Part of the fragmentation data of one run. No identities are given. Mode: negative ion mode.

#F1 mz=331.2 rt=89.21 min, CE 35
peak_mz   intensity
203.0     3
235.0     9
251.3     7
253.1     4
269.2     3
285.1     10
295.3     7
312.6     12
313.4     100
314.3     4

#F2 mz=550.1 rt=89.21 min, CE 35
peak_mz   intensity
202.0     27
219.8     71
454.3     100
504.4     23
505.4     18
512.5     12
513.7     24
514.4     23
531.5     34
532.6     14

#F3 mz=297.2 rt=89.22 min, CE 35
peak_mz   intensity
183.1     16
225.6     4
235.3     7
251.1     4
253.3     100
261.8     46
269.2     3
279.2     38
280.1     3
281.0     4

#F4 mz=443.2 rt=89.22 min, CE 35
peak_mz   intensity
233.5     17
353.2     30
355.3     16
387.4     100
388.5     35
397.3     31
399.4     17
401.0     14
425.2     65
426.1     14

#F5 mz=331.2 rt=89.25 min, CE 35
peak_mz   intensity
251.2     12
253.1     9
268.3     11
269.3     4
271.0     5
285.1     11
287.2     7
290.9     4
295.2     14
313.3     100

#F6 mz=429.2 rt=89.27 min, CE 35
peak_mz   intensity
335.1     27
339.4     45
341.4     39
369.4     23
371.3     29
383.1     25
385.1     79
411.3     100
412.3     57
414.2     28

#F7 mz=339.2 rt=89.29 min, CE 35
peak_mz   intensity
183.1     10
271.3     4
275.5     5
295.3     7
303.3     3
311.4     6
321.3     100
322.1     6
323.2     41
324.2     4

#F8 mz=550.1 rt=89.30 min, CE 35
peak_mz   intensity
203.9     22
219.7     16
221.9     68
455.5     41
456.3     100
506.2     32
507.0     21
514.1     12
515.1     20
516.2     55

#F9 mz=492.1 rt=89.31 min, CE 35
peak_mz   intensity
411.2     10
418.7     10
445.9     10
447.7     11
448.9     10
454.2     54
455.2     14
456.2     100
473.9     31
476.5     13

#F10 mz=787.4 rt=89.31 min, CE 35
peak_mz   intensity
455.2     11
456.4     100
457.4     33
662.7     12
724.7     14
743.4     10
748.5     10
750.6     24
751.5     10
768.7     22

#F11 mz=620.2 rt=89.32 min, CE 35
peak_mz   intensity
272.0     6
321.0     6
524.2     9
547.9     7
573.1     6
574.3     100
584.2     10
601.2     13
602.0     25
610.7     8

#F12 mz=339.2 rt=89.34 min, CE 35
peak_mz   intensity
182.9     16
184.0     3
268.3     5
271.1     3
281.1     5
295.1     4
311.4     5
321.2     100
322.1     5
323.3     54

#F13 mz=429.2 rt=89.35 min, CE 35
peak_mz   intensity
325.3     37
339.2     70
341.4     68
343.7     47
354.6     29
383.2     33
385.7     90
392.4     44
393.3     29
411.2     100

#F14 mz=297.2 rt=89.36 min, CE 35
peak_mz   intensity
183.1     10
196.9     4
235.1     10
237.5     4
253.3     100
253.9     5
261.8     26
279.2     55
280.0     5
281.1     6

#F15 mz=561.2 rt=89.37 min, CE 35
peak_mz   intensity
295.4     28
317.2     23
471.8     22
476.1     18
503.3     22
514.6     56
515.3     100
525.1     58
542.9     62
543.6     42

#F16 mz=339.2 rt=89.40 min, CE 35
peak_mz   intensity
183.0     10
184.2     2
225.1     2
271.3     6
275.3     3
277.3     4
295.2     5
311.5     4
321.3     100
323.3     42

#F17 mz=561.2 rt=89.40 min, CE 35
peak_mz   intensity
314.0     22
402.2     32
433.5     22
513.5     18
514.4     81
515.1     89
519.0     23
525.2     19
543.1     100
543.8     27

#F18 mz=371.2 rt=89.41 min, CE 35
peak_mz   intensity
259.5     6
277.4     3
311.3     7
325.2     8
327.2     16
335.2     4
337.5     20
343.1     3
353.3     100
355.3     6

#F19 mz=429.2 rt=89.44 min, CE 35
peak_mz   intensity
339.4     36
341.3     50
343.4     25
367.1     17
383.0     29
383.6     17
385.5     32
392.6     19
411.3     100
413.4     20

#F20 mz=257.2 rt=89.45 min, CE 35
peak_mz   intensity
93.0      5
183.1     7
185.2     18
195.2     24
197.3     8
211.2     26
213.3     54
221.0     33
239.2     100
241.2     40

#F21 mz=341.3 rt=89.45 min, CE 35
peak_mz   intensity
255.2     5
270.0     4
295.3     7
297.3     27
298.3     3
305.0     7
309.4     7
322.5     15
323.3     100
325.3     52

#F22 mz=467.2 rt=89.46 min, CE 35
peak_mz   intensity
168.7     2
391.4     3
403.3     2
421.1     6
423.1     2
434.6     1
440.1     1
449.3     100
450.3     32
451.5     3

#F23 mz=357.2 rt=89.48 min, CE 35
peak_mz   intensity
257.2     4
271.3     7
285.2     4
297.4     7
299.3     12
313.3     6
315.2     5
323.3     10
339.3     100
341.4     26

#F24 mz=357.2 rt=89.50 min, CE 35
peak_mz   intensity
315.2     1
341.3     100
342.3     1
343.3     7

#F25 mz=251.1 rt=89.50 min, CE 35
peak_mz   intensity
93.0      7
151.0     9
195.1     75
207.2     27
209.2     100
214.8     23
223.1     18
233.1     41
235.1     13
251.1     17

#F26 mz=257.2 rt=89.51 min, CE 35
peak_mz   intensity
186.1     6
195.3     11
211.2     19
213.2     29
221.2     9
227.7     6
229.0     9
237.2     9
239.1     100
241.2     29

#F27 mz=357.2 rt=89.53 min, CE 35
peak_mz   intensity
201.1     3
229.2     4
285.3     10
297.4     3
299.4     6
313.0     4
321.3     3
323.3     9
339.3     100
341.3     23

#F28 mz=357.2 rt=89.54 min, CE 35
peak_mz   intensity
313.1     1
315.2     1
327.3     1
341.3     100
342.1     1
343.3     6

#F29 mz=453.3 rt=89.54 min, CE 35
peak_mz   intensity
293.1     2
392.4     1
407.4     100
409.7     2
417.2     2
435.1     6
439.1     2

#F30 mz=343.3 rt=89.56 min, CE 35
peak_mz   intensity
265.2     3
270.7     3
281.2     2
283.3     2
297.2     3
299.2     5
311.2     7
325.2     100
325.9     6
327.4     10

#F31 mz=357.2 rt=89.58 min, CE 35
peak_mz   intensity
215.1     5
243.2     5
271.3     5
285.3     4
297.3     7
299.4     4
313.3     5
323.4     11
339.3     100
341.3     23

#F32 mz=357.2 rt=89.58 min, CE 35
peak_mz   intensity
285.0     1
323.3     1
340.6     6
341.3     100
342.4     2
343.3     6

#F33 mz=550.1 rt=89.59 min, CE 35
peak_mz   intensity
201.8     11
219.8     57
454.3     100
480.4     7
504.3     13
506.3     7
514.2     42
531.9     12
532.6     19
535.3     6

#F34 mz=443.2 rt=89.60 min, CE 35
peak_mz   intensity
243.0     26
353.5     49
387.3     100
389.5     24
397.3     26
399.1     56
407.4     30
424.0     28
425.4     86
426.3     29

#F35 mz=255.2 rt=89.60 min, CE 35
peak_mz   intensity
183.1     2
187.1     2
195.0     3
211.2     100
216.9     3
219.0     3
225.3     5
227.3     4
237.3     82
238.2     7

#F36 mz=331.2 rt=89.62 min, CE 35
peak_mz   intensity
234.9     4
251.4     19
268.2     4
269.5     4
285.1     4
287.2     7
295.4     12
312.2     8
313.2     100
317.5     5

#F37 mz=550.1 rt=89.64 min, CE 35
peak_mz   intensity
201.8     24
219.9     100
453.7     31
454.4     73
466.6     27
505.2     19
514.4     25
531.6     29
532.4     32
533.0     22

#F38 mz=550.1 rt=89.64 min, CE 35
peak_mz   intensity
221.9     86
324.2     30
454.4     28
456.3     48
479.3     43
506.1     100
507.1     66
509.3     36
533.1     67
534.2     54

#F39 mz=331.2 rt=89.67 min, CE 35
peak_mz   intensity
215.2     4
231.3     3
234.9     3
251.3     14
253.3     9
267.2     4
268.4     11
269.1     5
295.1     3
313.3     100

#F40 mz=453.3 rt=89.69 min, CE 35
peak_mz   intensity
200.7     2
319.1     2
407.3     100
409.2     3
415.1     2
417.3     1
435.1     10
436.2     4

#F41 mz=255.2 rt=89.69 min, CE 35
peak_mz   intensity
92.8      3
183.0     4
197.1     3
199.1     3
211.2     100
213.2     2
219.1     2
225.3     4
237.1     86
238.0     4

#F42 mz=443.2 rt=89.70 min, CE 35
peak_mz   intensity
277.3     24
293.2     16
353.3     32
355.3     20
381.2     15
387.4     100
389.6     27
397.4     26
407.4     20
425.5     73

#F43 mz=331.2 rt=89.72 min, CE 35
peak_mz   intensity
237.2     3
251.3     18
253.2     15
255.2     4
269.4     6
285.2     6
287.1     6
295.4     3
312.3     5
313.3     100

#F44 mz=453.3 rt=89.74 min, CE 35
peak_mz   intensity
200.9     3
379.1     1
382.4     1
407.4     100
409.3     2
435.1     7
436.2     2

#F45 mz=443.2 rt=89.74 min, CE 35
peak_mz   intensity
275.3     18
337.4     21
353.3     68
371.4     28
374.0     18
387.4     100
389.4     41
397.3     32
399.4     23
425.3     77

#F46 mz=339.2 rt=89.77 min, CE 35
peak_mz   intensity
128.9     3
183.0     9
239.1     4
271.3     5
275.5     4
291.1     3
295.2     15
321.2     100
321.9     4
323.3     59

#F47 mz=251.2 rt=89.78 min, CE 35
peak_mz   intensity
195.2     76
205.1     13
207.2     19
209.2     100
221.0     12
223.3     14
233.3     11
235.1     9
236.2     7
251.0     34

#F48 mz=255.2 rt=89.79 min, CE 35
peak_mz   intensity
181.0     2
183.1     7
193.1     3
195.3     2
211.2     100
213.0     2
227.2     2
236.6     9
237.3     47
238.3     4

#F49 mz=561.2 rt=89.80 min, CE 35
peak_mz   intensity
304.0     27
379.5     31
433.5     20
457.2     31
464.1     22
514.3     29
515.1     85
543.0     100
543.9     81
558.4     39

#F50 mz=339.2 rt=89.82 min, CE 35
peak_mz   intensity
183.1     8
271.1     5
293.1     2
295.2     8
296.2     3
303.6     2
311.4     3
321.2     100
322.0     6
323.3     55

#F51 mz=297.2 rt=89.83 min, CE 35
peak_mz   intensity
182.9     5
209.2     7
225.2     6
233.3     3
239.2     6
251.2     3
253.4     100
261.9     17
279.3     73
280.1     3

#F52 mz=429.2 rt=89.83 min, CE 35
peak_mz   intensity
325.3     12
339.4     62
341.4     22
343.1     16
356.4     11
385.1     20
391.2     11
392.2     21
411.2     100
412.2     22

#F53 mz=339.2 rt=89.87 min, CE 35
peak_mz   intensity
183.0     7
271.2     8
275.4     3
277.4     3
295.1     5
303.2     4
311.1     4
321.2     100
322.0     5
323.3     40

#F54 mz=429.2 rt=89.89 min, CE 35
peak_mz   intensity
323.5     22
325.4     32
339.4     44
341.5     29
357.3     24
383.0     18
385.1     28
391.2     21
393.3     30
411.4     100

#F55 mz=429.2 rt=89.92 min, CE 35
peak_mz   intensity
334.4     39
339.4     78
341.3     29
357.2     22
369.3     31
384.9     59
393.2     71
395.3     20
411.2     100
413.1     30

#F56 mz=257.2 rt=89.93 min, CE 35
peak_mz   intensity
169.1     18
195.0     6
197.3     13
211.2     39
212.5     8
213.2     21
221.1     20
239.1     100
240.0     12
241.2     18

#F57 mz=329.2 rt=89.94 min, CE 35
peak_mz   intensity
197.2     3
209.3     2
235.1     5
249.3     13
267.4     6
285.1     3
293.3     10
311.3     100
312.5     5
313.3     11

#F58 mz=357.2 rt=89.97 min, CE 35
peak_mz   intensity
187.2     4
271.3     4
285.2     9
297.1     4
299.3     4
311.4     5
313.2     6
323.3     7
339.3     100
341.4     21

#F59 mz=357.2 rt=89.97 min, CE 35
peak_mz   intensity
315.2     1
316.0     1
323.1     1
339.2     1
341.3     100
342.1     1
343.2     4

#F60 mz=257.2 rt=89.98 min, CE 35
peak_mz   intensity
153.0     6
197.3     3
211.2     22
213.1     14
219.1     5
221.0     21
239.1     100
240.0     6
241.1     13
243.1     3

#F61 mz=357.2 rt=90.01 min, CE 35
peak_mz   intensity
243.1     6
271.3     5
285.3     6
297.4     7
299.4     5
313.3     10
321.3     5
323.3     5
339.3     100
341.3     22

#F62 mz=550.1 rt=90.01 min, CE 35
peak_mz   intensity
201.8     10
219.9     91
454.3     100
491.0     6
504.5     9
505.3     7
506.2     11
514.3     23
531.7     8
532.4     22

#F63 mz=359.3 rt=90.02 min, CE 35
peak_mz   intensity
315.1     2
323.3     2
341.3     100
342.4     2
343.2     5

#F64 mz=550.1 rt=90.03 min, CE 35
peak_mz   intensity
219.9     34
221.9     94
455.2     44
456.2     100
506.2     25
507.5     16
508.3     15
514.3     23
533.8     73
537.2     21

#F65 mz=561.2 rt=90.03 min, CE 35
peak_mz   intensity
333.2     9
465.1     14
514.3     20
515.3     100
517.1     18
524.6     17
525.5     17
542.4     14
543.2     41
544.5     10

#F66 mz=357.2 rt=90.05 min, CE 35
peak_mz   intensity
229.2     6
271.2     4
285.2     4
297.5     4
299.2     7
313.2     5
321.2     6
323.4     5
339.3     100
341.3     19

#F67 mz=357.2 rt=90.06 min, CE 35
peak_mz   intensity
315.1     2
341.3     100
343.3     3

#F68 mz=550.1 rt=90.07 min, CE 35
peak_mz   intensity
203.8     47
219.9     35
221.8     68
456.2     100
466.2     33
506.2     40
515.4     34
516.2     34
533.5     40
535.9     39

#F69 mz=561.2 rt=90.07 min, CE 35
peak_mz   intensity
332.2     18
391.2     17
476.3     20
479.2     15
481.3     20
503.5     25
515.4     100
517.3     16
519.7     26
543.3     50

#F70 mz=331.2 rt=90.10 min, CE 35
peak_mz   intensity
251.3     10
253.2     7
268.2     5
277.4     3
285.0     4
287.1     6
288.0     3
290.4     3
295.2     7
313.3     100

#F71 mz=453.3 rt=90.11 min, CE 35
peak_mz   intensity
200.9     11
321.3     1
368.3     2
390.0     2
391.5     2
407.4     100
408.9     1
418.4     3
435.0     8
436.1     5

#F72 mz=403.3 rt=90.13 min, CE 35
peak_mz   intensity
149.1     18
241.2     18
329.5     18
339.4     45
357.5     15
359.2     52
360.1     15
367.2     24
381.5     20
385.4     100

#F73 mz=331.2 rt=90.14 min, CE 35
peak_mz   intensity
231.3     5
251.4     13
253.2     8
269.2     11
285.2     12
287.2     9
295.4     8
301.4     3
312.7     26
313.4     100

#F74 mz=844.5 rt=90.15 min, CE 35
peak_mz   intensity
496.2     55
500.1     14
514.3     95
748.6     100
761.4     25
779.7     20
808.6     19
825.0     18
826.0     17
828.5     15

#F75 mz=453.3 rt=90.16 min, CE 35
peak_mz   intensity
201.0     3
407.4     100
409.3     4
417.2     2
418.4     2
425.3     1
434.4     5
435.1     5
444.2     2

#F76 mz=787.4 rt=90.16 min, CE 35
peak_mz   intensity
454.2     31
455.2     22
456.2     100
457.2     44
621.2     7
711.2     7
741.4     11
749.4     12
750.6     21
751.6     7

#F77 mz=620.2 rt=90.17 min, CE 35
peak_mz   intensity
410.2     7
506.5     13
524.3     25
573.6     7
574.3     100
575.6     8
584.2     6
585.3     6
602.2     26
603.6     7

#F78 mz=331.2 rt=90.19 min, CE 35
peak_mz   intensity
235.3     3
243.1     3
251.3     12
253.2     16
268.2     4
284.9     6
287.1     5
295.3     7
313.3     100
314.2     5

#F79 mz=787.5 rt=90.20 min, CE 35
peak_mz   intensity
455.3     10
456.3     100
457.3     27
720.4     6
741.2     7
748.6     12
749.4     7
750.4     11
751.6     12
769.1     15

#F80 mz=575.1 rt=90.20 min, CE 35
peak_mz   intensity
243.9     4
457.2     2
478.3     7
487.0     3
501.3     16
519.0     4
528.3     4
529.2     3
531.2     100
556.3     4

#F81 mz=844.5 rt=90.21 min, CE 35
peak_mz   intensity
468.2     5
496.2     16
514.3     100
515.0     7
748.5     72
799.4     7
820.8     5
823.9     6
826.1     6
826.8     6

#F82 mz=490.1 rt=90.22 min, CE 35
peak_mz   intensity
443.2     22
444.2     15
446.1     13
452.2     4
454.2     100
461.1     6
467.7     5
471.2     3
472.0     9
473.1     3

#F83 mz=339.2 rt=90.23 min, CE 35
peak_mz   intensity
129.0     5
183.0     15
245.1     4
271.4     8
295.1     14
295.9     3
311.2     3
321.2     100
322.0     7
323.3     39

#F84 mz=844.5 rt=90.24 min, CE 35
peak_mz   intensity
496.3     10
512.4     11
513.3     8
514.3     100
679.7     5
695.0     5
748.5     44
798.1     12
811.1     9
826.1     12

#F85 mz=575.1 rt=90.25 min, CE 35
peak_mz   intensity
244.0     7
487.0     6
501.3     19
519.2     7
528.2     8
529.1     10
530.7     34
531.3     100
556.4     23
557.3     8

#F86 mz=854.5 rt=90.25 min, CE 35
peak_mz   intensity
479.5     6
506.3     7
524.4     6
726.2     7
758.4     11
771.4     9
808.4     59
809.4     100
837.0     11
846.6     7

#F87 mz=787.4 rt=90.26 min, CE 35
peak_mz   intensity
441.1     6
454.2     16
455.5     24
456.2     100
457.3     35
740.7     6
741.5     4
748.7     8
751.4     10
769.1     5

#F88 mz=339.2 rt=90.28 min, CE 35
peak_mz   intensity
183.0     12
243.9     2
271.2     10
275.3     3
295.0     16
303.4     3
311.2     3
321.3     100
322.1     7
323.2     56

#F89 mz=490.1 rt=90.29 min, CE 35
peak_mz   intensity
360.5     9
394.0     9
414.4     11
443.3     10
444.4     16
446.1     8
453.5     20
454.4     100
471.4     17
473.1     15

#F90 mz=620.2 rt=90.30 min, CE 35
peak_mz   intensity
302.0     10
460.1     9
468.4     8
524.0     30
534.1     8
561.9     9
565.6     10
574.1     100
576.9     23
602.2     27

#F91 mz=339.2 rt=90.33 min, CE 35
peak_mz   intensity
183.0     11
243.2     2
271.2     12
275.3     3
295.3     7
303.3     3
311.3     2
321.2     100
322.0     3
323.3     37

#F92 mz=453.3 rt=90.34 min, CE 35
peak_mz   intensity
201.0     3
225.0     1
371.5     1
399.3     1
407.5     100
409.3     2
421.6     2
434.8     3
435.5     4
443.7     1

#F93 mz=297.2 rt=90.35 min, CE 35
peak_mz   intensity
183.0     10
197.1     5
225.2     7
237.4     6
251.1     8
253.3     100
254.1     6
261.2     5
262.0     32
279.2     50

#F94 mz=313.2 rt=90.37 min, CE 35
peak_mz   intensity
213.2     10
249.4     8
251.4     65
253.2     68
255.2     4
267.3     14
269.2     15
295.2     100
296.1     4
297.4     8

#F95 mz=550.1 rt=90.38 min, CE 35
peak_mz   intensity
201.6     17
219.9     67
453.6     23
454.3     100
504.3     9
505.3     26
513.6     20
514.3     43
531.3     10
532.2     9

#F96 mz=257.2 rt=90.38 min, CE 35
peak_mz   intensity
92.9      10
167.3     4
195.1     12
197.2     5
211.2     39
213.2     32
221.0     25
239.2     100
240.0     5
241.2     9

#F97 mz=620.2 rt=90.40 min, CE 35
peak_mz   intensity
524.3     8
556.3     8
574.2     100
576.1     6
582.3     7
583.4     6
584.2     19
597.6     9
601.8     28
602.5     17

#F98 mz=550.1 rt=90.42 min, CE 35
peak_mz   intensity
201.8     11
219.9     69
454.3     100
503.5     5
504.4     14
505.4     7
514.2     32
531.7     10
532.8     5
535.2     8

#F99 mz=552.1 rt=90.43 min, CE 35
peak_mz   intensity
203.8     19
219.9     21
221.8     71
454.3     13
455.2     21
456.3     100
506.3     18
507.4     21
515.3     15
533.4     18

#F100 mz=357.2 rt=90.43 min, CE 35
peak_mz   intensity
315.2     2
341.3     100
342.3     1
343.2     5

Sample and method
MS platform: LTQ-FT (Thermo Fisher Scientific)
Run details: blank or medium control
Study: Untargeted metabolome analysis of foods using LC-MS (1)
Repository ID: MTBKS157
